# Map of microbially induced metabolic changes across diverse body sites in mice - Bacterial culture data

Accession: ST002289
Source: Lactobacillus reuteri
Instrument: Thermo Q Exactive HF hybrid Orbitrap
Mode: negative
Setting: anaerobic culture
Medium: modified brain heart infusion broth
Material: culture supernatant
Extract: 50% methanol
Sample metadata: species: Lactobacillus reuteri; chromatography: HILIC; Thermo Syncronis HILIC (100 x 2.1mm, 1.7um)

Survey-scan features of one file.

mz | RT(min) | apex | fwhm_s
353.131 | 4.48 | 2.1e4 | 4
361.114 | 4.48 | 1.5e4 | 6
115.020 | 4.49 | 3.9e4 | 21
322.103 | 4.49 | 3.1e4 | 6
348.116 | 4.49 | 2.3e4 | 5
312.074 | 4.49 | 1.4e4 | 6
144.030 | 4.50 | 8.8e4 | 6
159.029 | 4.50 | 4.2e4 | 6
238.128 | 4.50 | 3.8e4 | 15
366.129 | 4.50 | 1.6e4 | 6
284.957 | 4.50 | 1.4e4 | 17
128.959 | 4.51 | 6.2e4 | 46
222.810 | 4.51 | 3.4e4 | 4
331.092 | 4.51 | 1.3e4 | 4
157.872 | 4.53 | 3.7e4 | 10
248.843 | 4.53 | 1.2e4 | 16
84.990 | 4.54 | 7.5e4 | 17
102.948 | 4.54 | 4.1e4 | 37
331.107 | 4.54 | 2.9e4 | 19
102.956 | 4.54 | 2.5e4 | 40
443.190 | 4.54 | 1.9e4 | 9
108.935 | 4.54 | 1.8e4 | 56
190.949 | 4.54 | 1.3e4 | 13
185.949 | 4.55 | 4.8e4 | 17
244.849 | 4.55 | 4.5e4 | 11
246.846 | 4.55 | 4.2e4 | 6
374.129 | 4.55 | 3.5e4 | 50
188.932 | 4.55 | 1.7e4 | 24
180.899 | 4.55 | 1.4e4 | 32
144.943 | 4.55 | 1.4e4 | 18
398.090 | 4.55 | 1.3e4 | 17
157.036 | 4.56 | 4.4e4 | 4
143.046 | 4.56 | 2.1e4 | 7
173.056 | 4.57 | 9.9e4 | 7
339.198 | 4.57 | 4.0e4 | 11
376.113 | 4.57 | 1.3e4 | 5
113.035 | 4.59 | 5.3e4 | 7
402.186 | 4.59 | 1.5e4 | 5
136.862 | 4.59 | 1.4e4 | 4
325.183 | 4.60 | 8.1e4 | 10
341.043 | 4.60 | 7.4e4 | 5
348.116 | 4.60 | 7.0e4 | 4
202.035 | 4.60 | 6.7e4 | 12
331.150 | 4.60 | 5.8e4 | 4
421.181 | 4.60 | 5.4e4 | 4
401.959 | 4.60 | 5.1e4 | 4
89.040 | 4.60 | 4.2e4 | 6
242.115 | 4.60 | 4.2e4 | 4
197.129 | 4.60 | 3.8e4 | 5
387.048 | 4.60 | 3.6e4 | 4
299.077 | 4.60 | 3.2e4 | 5
505.226 | 4.60 | 3.1e4 | 3
261.087 | 4.60 | 2.9e4 | 5
526.224 | 4.60 | 2.6e4 | 5
396.061 | 4.60 | 2.5e4 | 3
325.079 | 4.60 | 2.1e4 | 4
263.100 | 4.60 | 2.0e4 | 5
329.086 | 4.60 | 1.3e4 | 5
431.074 | 4.60 | 1.2e4 | 3
202.957 | 4.60 | 1.2e4 | 26
201.957 | 4.61 | 1.0e5 | 26
328.186 | 4.61 | 1.0e5 | 5
326.095 | 4.61 | 6.8e4 | 5
100.926 | 4.61 | 6.1e4 | 25
353.131 | 4.61 | 5.1e4 | 5
403.956 | 4.61 | 4.5e4 | 3
193.815 | 4.61 | 3.5e4 | 10
145.931 | 4.61 | 2.4e4 | 23
192.928 | 4.61 | 1.8e4 | 14
369.030 | 4.61 | 1.7e4 | 8
336.040 | 4.61 | 1.6e4 | 3
405.953 | 4.61 | 1.5e4 | 3
151.060 | 4.62 | 3.8e4 | 11
174.001 | 4.62 | 3.1e4 | 7
255.821 | 4.62 | 3.0e4 | 11
257.818 | 4.62 | 3.0e4 | 10
213.888 | 4.62 | 2.0e4 | 17
245.946 | 4.62 | 1.6e4 | 26
215.885 | 4.62 | 1.3e4 | 13
259.815 | 4.62 | 1.2e4 | 6
201.801 | 4.63 | 7.6e4 | 11
311.167 | 4.63 | 4.9e4 | 12
134.864 | 4.63 | 3.8e4 | 12
101.980 | 4.63 | 2.5e4 | 9
134.865 | 4.63 | 2.1e4 | 13
207.918 | 4.63 | 1.9e4 | 6
157.967 | 4.63 | 1.9e4 | 34
213.123 | 4.64 | 9.6e4 | 12
117.928 | 4.64 | 7.9e4 | 94
369.114 | 4.64 | 3.5e4 | 31
222.829 | 4.64 | 2.6e4 | 6
224.826 | 4.64 | 2.5e4 | 8
240.048 | 4.65 | 1.1e5 | 3
258.080 | 4.65 | 4.9e4 | 2
392.142 | 4.65 | 4.4e4 | 3
285.144 | 4.65 | 2.8e4 | 6
271.985 | 4.65 | 2.8e4 | 4
387.139 | 4.65 | 2.6e4 | 4
199.977 | 4.65 | 2.4e4 | 54
295.946 | 4.65 | 2.3e4 | 5
